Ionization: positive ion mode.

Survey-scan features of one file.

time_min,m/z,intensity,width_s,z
17.75,560.524,3.7e1,6,-
17.75,587.506,3.2e1,8,-
17.75,698.674,2.6e1,5,-
17.75,136.025,2.3e1,12,-
17.75,525.521,2.3e1,6,-
17.75,693.707,2.0e1,5,-
17.75,641.580,1.9e1,7,-
17.76,604.585,5.8e1,11,-
17.76,338.350,5.4e1,8,-
17.76,533.482,3.8e1,6,-
17.76,633.608,2.9e1,3,-
17.76,571.491,2.1e1,4,-
17.76,720.738,1.9e1,4,-
17.76,770.750,1.3e1,4,-
17.76,697.621,1.3e1,3,-
17.77,576.548,5.1e1,8,-
17.77,674.659,3.3e1,5,-
17.77,509.487,3.0e1,3,-
17.77,660.655,5.1e1,4,-
17.77,538.542,4.2e1,3,-
17.77,678.690,3.7e1,14,-
17.77,547.504,3.7e1,3,-
17.77,663.668,2.7e1,4,-
17.77,145.992,2.6e1,4,-
17.77,730.717,2.2e1,5,-
17.77,682.634,1.9e1,5,-
17.78,662.667,3.9e1,4,-
17.78,657.611,2.1e1,3,-
17.78,529.454,2.0e1,3,-
17.79,586.534,2.7e1,5,-
17.81,463.818,5.0e1,3,-
17.81,689.648,2.8e1,4,-
17.82,462.821,4.9e1,4,-
17.82,104.508,3.1e1,3,-
17.83,163.995,2.3e1,5,-
17.83,358.817,3.9e1,5,-
17.83,187.969,3.0e1,2,-
17.85,346.803,1.1e1,4,-
17.87,259.891,5.4e1,11,-
17.87,313.912,1.9e1,5,-
17.87,522.719,1.4e1,6,-
17.88,174.960,3.7e1,6,-
17.88,253.913,3.7e1,2,-
17.89,133.932,4.2e1,4,-
17.89,370.838,3.8e1,5,-
17.89,295.869,2.5e1,3,-
17.89,126.964,2.0e1,5,-
17.90,203.974,1.7e1,3,-
17.90,362.799,1.4e1,6,-
17.93,169.986,4.8e1,4,-
17.94,171.998,4.5e1,17,-
17.94,184.984,3.7e1,6,-
17.94,180.993,2.0e1,5,-
17.94,525.717,1.7e1,2,-
17.94,144.985,3.0e1,7,-
17.95,421.801,1.8e1,4,-
17.95,409.803,1.1e1,3,-
17.96,110.522,3.9e1,13,-
17.96,494.805,3.8e1,4,-
17.96,127.455,1.5e1,3,-
17.97,260.887,3.7e1,6,-
17.97,288.902,2.2e1,6,-
17.97,109.022,2.1e1,10,-
17.97,163.995,1.7e1,4,-
17.97,332.812,1.1e1,7,-
17.98,512.836,3.6e1,3,-
17.98,300.910,2.4e1,4,-
17.98,125.968,1.4e1,5,-
17.98,139.005,1.1e1,6,-
17.99,112.961,4.7e1,13,-
17.99,304.899,3.8e1,9,-
17.99,129.962,1.6e1,9,-
18.00,406.806,2.6e1,5,-
18.00,361.804,1.6e1,6,-
18.00,127.971,1.2e1,5,-
18.01,156.002,2.7e1,3,-
18.01,247.872,2.0e1,4,-
18.01,296.857,1.1e1,7,-
18.02,109.025,1.5e1,5,-
18.03,259.896,5.0e1,8,-
18.03,136.463,1.6e1,10,-
18.03,131.930,1.1e1,4,-
18.05,597.648,2.2e1,5,-
18.05,238.373,1.3e1,4,-
18.06,275.894,5.0e1,7,-
18.06,453.783,4.4e1,2,-
18.07,140.963,2.2e1,5,-
18.08,259.898,5.1e1,3,-
18.08,185.989,3.0e1,3,-
18.08,131.980,2.6e1,5,-
18.08,100.512,1.7e1,8,-
18.08,270.891,1.4e1,6,-
18.10,263.874,4.4e1,7,-
18.10,247.865,2.2e1,6,-
18.10,138.984,1.3e1,6,-
18.10,115.969,3.4e1,7,-
18.10,183.989,2.8e1,4,-
18.11,244.875,3.0e1,8,-
18.12,193.929,1.3e1,6,-
18.12,176.979,1.1e1,8,-
18.13,156.969,2.2e1,7,-
18.13,110.522,2.0e1,4,-
18.13,305.908,1.9e1,3,-
18.13,146.982,1.5e1,3,-
18.14,262.875,2.1e1,5,-
18.14,138.992,1.4e1,4,-
18.15,509.724,2.6e1,6,-
18.15,153.006,1.3e1,4,-
18.15,302.911,1.2e1,5,-
18.16,184.984,2.1e1,7,-
18.16,169.979,1.7e1,4,-
18.16,131.934,1.3e1,6,-
18.16,115.974,5.0e1,3,-
18.16,304.894,4.0e1,6,-
18.16,275.895,3.1e1,5,-
18.17,512.832,1.5e1,5,-
18.19,156.012,1.6e1,7,-
18.20,112.020,1.6e1,3,-
18.21,276.903,3.3e1,8,-
18.21,145.939,3.1e1,3,-
18.21,480.735,1.7e1,5,-
18.21,260.891,1.2e1,4,-
18.22,318.802,3.0e1,3,-
18.23,185.990,2.8e1,4,-
18.23,303.891,2.5e1,7,-
18.23,361.810,1.1e1,4,-
18.25,256.893,1.7e1,4,-
18.25,118.945,1.0e1,4,-
18.26,114.971,4.0e1,10,-
18.26,193.934,1.1e1,5,-
18.27,155.000,5.3e1,5,-
18.27,143.961,3.9e1,4,-
18.27,112.962,1.8e1,4,-
18.27,263.874,2.9e1,5,-
18.29,235.870,1.2e1,3,-
18.29,141.905,1.1e1,3,-
18.29,480.718,1.0e1,5,-
18.30,117.938,1.9e1,16,-
18.30,100.513,1.1e1,5,-
18.32,305.904,1.6e1,4,-
18.33,102.089,1.4e1,3,-
18.34,304.898,1.5e1,4,-
18.34,135.951,1.4e1,8,-
18.35,263.870,3.4e1,4,-
18.36,155.005,4.9e1,8,-
18.36,145.936,2.9e1,4,-
18.36,408.799,2.6e1,6,-
18.38,115.968,2.3e1,3,-
18.38,241.889,1.5e1,4,-
18.38,193.927,1.2e1,8,-
18.40,114.973,2.8e1,4,-
18.41,258.893,5.5e1,2,-
18.41,115.972,1.8e1,5,-
18.41,102.094,1.2e1,4,-
18.43,117.939,2.2e1,6,-
18.44,304.887,1.3e1,7,-
18.47,182.986,3.6e1,9,-
18.48,146.944,1.3e1,3,-
18.49,241.889,1.5e1,4,-
18.49,246.868,3.6e1,7,-
18.49,276.906,1.2e1,5,-
18.50,128.958,3.7e1,7,-
18.50,100.940,1.2e1,5,-
18.51,155.003,3.1e1,7,-
18.51,135.947,1.3e1,11,-
18.52,100.932,1.1e1,9,-
18.53,114.970,2.2e1,8,-
18.57,258.892,3.5e1,4,-
18.58,145.937,2.9e1,5,-
18.58,135.951,1.9e1,4,-
18.59,201.005,1.1e1,5,-
18.60,408.785,1.6e1,6,-
18.60,146.944,1.2e1,6,-
18.61,142.966,3.4e1,5,-
18.61,186.965,3.2e1,6,-
18.64,128.955,3.2e1,12,-
18.66,160.990,1.2e1,8,-
18.67,102.092,1.1e1,4,-
18.71,246.871,2.7e1,7,-
18.71,155.009,2.5e1,7,-
18.71,114.973,1.3e1,8,-
18.71,186.963,2.5e1,8,-
18.71,185.993,1.7e1,8,-
18.72,135.953,2.8e1,8,-
18.74,258.895,2.7e1,3,-
18.76,163.943,1.4e1,8,-
18.76,156.981,1.1e1,2,-
18.77,130.970,3.9e1,6,-
18.78,145.937,3.0e1,5,-
18.79,182.974,1.7e1,3,-
18.81,143.962,2.8e1,3,-
18.82,118.946,5.1e1,41,-
18.82,246.865,1.6e1,5,-
18.82,100.934,1.3e1,3,-
18.83,155.006,2.8e1,5,-
18.84,142.966,3.0e1,17,-
18.86,143.965,2.6e1,3,-
18.87,258.894,2.1e1,4,-
18.87,107.949,1.4e1,4,-
18.89,185.990,1.6e1,6,-
18.91,160.998,1.3e1,5,-
18.91,100.931,1.1e1,2,-
18.95,135.950,3.2e1,8,-
18.95,100.936,1.1e1,7,-
18.96,130.972,2.8e1,9,-
18.96,139.967,2.7e1,7,-
18.97,155.004,2.0e1,3,-
18.98,163.947,1.1e1,12,-
19.02,246.869,1.5e1,2,-
19.03,142.961,1.6e1,3,-
19.03,100.933,1.2e1,5,-
19.03,185.991,1.2e1,16,-
19.03,163.102,1.0e1,6,-
19.03,139.970,2.2e1,3,-
19.03,114.972,1.1e1,4,-
19.05,128.955,2.9e1,16,-
19.07,130.971,2.5e1,7,-
19.08,107.953,1.3e1,7,-
19.11,142.969,2.5e1,7,-
19.14,117.939,3.2e1,41,-
19.15,159.976,1.9e1,5,-
19.17,143.966,2.5e1,9,-
19.18,118.948,3.7e1,10,-
19.18,186.968,2.6e1,4,-
19.19,155.007,2.1e1,9,-
19.22,135.950,3.2e1,20,-
19.25,142.967,2.2e1,4,-
19.25,102.092,1.4e1,9,-
19.29,159.976,1.6e1,5,-
19.31,186.963,2.3e1,8,-
19.31,100.934,1.0e1,13,-
19.35,142.968,2.2e1,5,-
19.36,118.944,3.7e1,4,-
19.36,163.948,1.5e1,7,-
19.36,107.950,1.3e1,13,-
19.38,158.970,4.4e1,4,-
19.38,102.089,1.3e1,4,-
19.42,146.939,1.1e1,2,-
